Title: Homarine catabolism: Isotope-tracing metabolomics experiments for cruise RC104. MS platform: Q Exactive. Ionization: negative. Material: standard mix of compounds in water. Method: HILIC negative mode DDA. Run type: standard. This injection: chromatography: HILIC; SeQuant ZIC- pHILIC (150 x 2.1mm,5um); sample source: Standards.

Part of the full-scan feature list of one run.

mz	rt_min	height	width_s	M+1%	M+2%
122.0236	24.36	1.3e5	39	-	-
61.0361	24.36	8.9e4	7	-	-
131.0352	24.46	2.8e5	15	-	-
61.0171	24.50	2.1e5	3	-	-
80.9639	24.51	5.2e5	67	-	-
212.0550	24.51	7.5e4	15	-	-
61.9954	24.56	2.3e6	4	-	-
61.0167	24.56	2.2e5	10	-	-
90.0184	24.58	1.0e5	34	-	-
212.0943	24.58	7.7e4	24	-	-
74.0235	24.60	1.3e6	27	-	-
117.0294	24.65	7.7e4	14	-	-
61.0165	24.69	2.4e5	3	-	-
112.9844	24.69	1.5e5	16	-	-
61.0168	24.77	2.4e5	8	-	-
74.0235	24.79	1.3e6	6	3	-
117.0293	24.85	9.0e4	10	-	-
131.0352	24.87	2.9e5	16	-	-
61.0167	24.92	2.6e5	8	-	-
